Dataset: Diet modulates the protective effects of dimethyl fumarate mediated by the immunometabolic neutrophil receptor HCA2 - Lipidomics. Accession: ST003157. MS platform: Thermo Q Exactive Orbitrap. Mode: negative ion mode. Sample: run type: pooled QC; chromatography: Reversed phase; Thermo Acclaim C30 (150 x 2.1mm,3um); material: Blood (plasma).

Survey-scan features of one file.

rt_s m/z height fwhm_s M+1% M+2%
443 1714.058 5.1e4 13 - -
443 856.419 5.0e4 10 - -
443 1593.081 4.3e4 13 - -
443 1782.039 3.9e4 14 - -
446 960.520 7.6e5 16 58 20
446 1028.507 5.2e5 16 57 18
446 771.566 4.1e5 18 48 -
446 1604.089 3.6e5 14 84 -
446 1672.079 3.0e5 14 90 -
446 1690.051 2.0e5 18 98 -
446 1740.067 1.9e5 14 116 -
446 1876.041 1.9e5 10 78 -
446 1808.052 1.8e5 14 83 -
446 1232.469 1.2e5 13 58 -
446 770.499 1.2e5 10 - -
446 720.444 1.0e5 13 - -
446 1000.507 1.0e5 13 54 -
446 1826.022 9.8e4 18 - -
446 786.530 9.7e4 13 - -
446 1422.810 9.6e4 10 - -
446 886.544 9.4e4 15 - -
446 660.462 8.9e4 10 - -
446 1944.021 8.3e4 10 98 -
446 788.431 7.0e4 13 - -
446 1460.824 6.7e4 12 - -
446 2012.007 6.5e4 10 112 -
446 1368.443 5.8e4 14 - -
446 1662.066 5.4e4 34 - -
446 974.535 4.9e4 13 - -
449 978.491 6.3e5 12 55 -
449 901.544 5.5e5 18 46 -
449 820.514 5.1e5 14 39 -
449 1046.478 4.3e5 12 54 -
449 1114.465 3.1e5 12 - -
449 831.503 2.6e5 18 49 -
449 721.550 2.4e5 14 47 -
449 1554.072 2.0e5 12 122 -
449 1505.061 1.9e5 12 - -
449 842.554 1.9e5 14 - -
449 1622.061 1.9e5 14 97 -
449 1182.453 1.9e5 10 59 -
449 1758.038 1.4e5 12 98 -
449 1708.027 1.2e5 11 - -
449 711.545 1.2e5 16 - -
449 871.589 1.0e5 11 - -
449 579.439 8.2e4 41 - -
449 1612.047 6.9e4 12 - -
449 1797.037 5.7e4 10 - -
449 927.537 5.3e4 15 - -
452 710.477 2.6e5 12 - -
452 696.542 1.8e5 8 - -
455 632.493 6.0e5 14 - -
455 916.533 2.3e5 14 - -
455 781.487 2.3e5 17 55 -
455 1530.074 1.9e5 12 120 61
455 1734.045 1.2e5 14 98 -
455 995.479 9.1e4 11 - -
457 1004.507 7.4e5 18 59 25
457 1271.746 6.6e5 14 69 -
457 1072.494 3.8e5 18 68 25
457 907.534 3.5e5 14 - -
457 705.555 3.0e5 12 40 -
457 1624.074 2.9e5 18 144 89
457 1489.095 2.7e5 11 95 -
457 1140.481 2.7e5 14 - -
457 1692.065 2.5e5 18 140 93
457 924.576 2.4e5 11 - -
457 1580.087 2.2e5 22 125 -
457 1598.067 1.7e5 14 107 -
457 1666.050 1.2e5 12 136 -
457 1828.044 1.2e5 17 128 63
457 1784.055 1.1e5 14 112 -
457 1802.033 1.0e5 14 66 -
457 1208.471 1.0e5 25 - -
457 994.479 8.7e4 12 - -
457 1853.040 7.9e4 14 - -
461 786.508 8.5e5 15 43 -
461 559.473 4.9e5 22 41 -
461 361.163 4.2e5 64 - -
461 847.597 4.2e5 18 50 -
461 1539.110 3.9e5 11 80 -
461 1556.088 3.9e5 18 130 90
461 844.570 2.6e5 24 53 -
461 795.520 2.4e5 14 - -
461 1878.054 2.2e5 11 140 -
461 2413.661 2.1e5 16 - -
461 1648.078 2.0e5 22 104 -
461 2431.628 1.9e5 18 - -
461 1760.055 1.6e5 22 117 -
461 1258.483 1.6e5 15 - -
461 996.489 1.4e5 11 - -
461 2618.603 1.2e5 25 - -
461 2015.024 1.1e5 11 - -
461 745.503 1.0e5 11 - -
461 581.455 7.1e4 14 - -
461 1868.021 6.6e4 24 - -
463 1724.108 8.0e5 13 109 63
463 1742.072 7.0e5 27 101 -
463 796.514 5.9e5 16 44 -
463 864.574 5.5e5 16 56 -
463 1792.093 5.4e5 9 - -
463 1122.510 5.2e5 15 52 -
463 1810.067 4.4e5 15 101 -
463 1861.085 3.7e5 13 - -
463 840.531 3.4e5 16 64 -
463 1794.101 3.3e5 13 - -
463 894.586 3.3e5 15 50 -
463 1190.497 2.5e5 15 67 -
463 2481.640 2.2e5 22 - -
463 867.551 2.2e5 13 - -
463 1928.068 2.0e5 14 - -
463 2549.628 1.9e5 22 - -
463 976.506 1.7e5 11 64 -
463 932.563 1.6e5 13 - -
463 1064.475 1.6e5 11 - -
463 1000.551 1.4e5 13 - -
463 2498.610 1.1e5 11 - -
463 1132.462 1.0e5 11 - -
463 438.098 9.0e4 23 - -
466 862.562 4.2e5 15 47 -
466 1630.104 2.9e5 18 103 -
466 1448.826 2.6e5 13 - -
466 1698.094 2.5e5 15 86 -
466 1767.082 1.5e5 18 - -
466 1585.121 1.2e5 36 - -
466 1834.061 8.7e4 15 - -
470 1613.062 8.0e5 12 108 -
470 703.539 6.7e5 13 - -
470 1731.067 6.2e5 9 102 -
470 1638.066 4.5e5 18 - -
470 1682.048 4.5e5 18 - -
470 960.519 4.4e5 12 - -
470 1749.036 4.3e5 9 - -
470 1799.054 3.8e5 9 121 -
470 808.550 2.3e5 19 - -
470 2487.605 1.6e5 13 219 -
470 2682.549 1.6e5 13 - -
470 2605.576 1.2e5 19 - -
470 2471.611 9.0e4 18 - -
473 1775.050 7.6e5 12 96 43
473 602.482 4.4e5 9 - -
473 1843.035 4.4e5 16 76 48
473 771.519 3.9e5 16 48 -
473 2588.571 2.2e5 16 93 -
473 2499.608 2.0e5 25 80 67
473 1912.032 2.0e5 12 - -
473 2624.586 2.0e5 16 119 -
473 2613.574 1.8e5 13 - -
473 2522.593 1.7e5 19 140 -
473 2692.560 1.5e5 29 110 -
473 2657.561 1.5e5 29 59 -
473 2419.610 1.1e5 15 - -
473 2539.591 1.1e5 22 - -
473 2718.568 9.9e4 27 - -
473 2599.577 9.6e4 12 - -
473 2602.572 9.5e4 25 - -
473 2636.583 9.1e4 24 - -
473 2633.579 8.1e4 25 - -
473 1854.054 7.9e4 41 - -
476 1744.092 8.5e5 16 103 59
476 840.578 7.1e5 16 49 -
476 1632.118 5.9e5 16 113 57
476 1582.103 5.6e5 16 92 -
476 816.531 4.0e5 13 60 43
476 1650.092 3.8e5 20 95 -
476 1700.111 3.6e5 20 111 -
476 712.493 3.4e5 16 - -
476 2420.629 2.8e5 13 - -
476 2446.635 2.7e5 12 - -
476 2556.598 2.7e5 9 142 90
476 908.564 2.5e5 15 - -
476 693.472 2.5e5 9 - -
476 1765.035 1.8e5 19 - -
476 2615.570 1.7e5 12 - -
476 2593.606 1.7e5 19 - -
476 1786.063 1.5e5 27 - -
476 1599.094 1.3e5 15 - -
476 2482.645 1.2e5 22 - -
476 2627.586 1.1e5 19 - -
476 911.535 1.1e5 23 - -
476 1125.560 9.4e4 19 - -
476 790.508 7.9e4 23 - -
480 870.586 6.0e5 23 33 -
480 1801.065 4.5e5 23 126 76
480 1812.078 4.1e5 32 99 68
480 2458.655 3.5e5 13 - -
480 1768.087 3.2e5 20 106 74
480 2515.631 2.9e5 15 - -
480 752.523 2.8e5 13 - -
480 1880.066 2.7e5 20 89 57
480 1869.049 2.5e5 23 114 58
480 843.551 2.4e5 15 - -
480 2651.601 2.2e5 23 - -
480 2550.633 2.1e5 16 - -
480 1040.479 1.6e5 13 - -
480 2464.607 1.6e5 12 - -
480 983.462 1.6e5 12 - -
480 2572.586 1.5e5 25 104 -
480 2660.579 1.1e5 22 - -
480 1949.058 1.1e5 15 - -
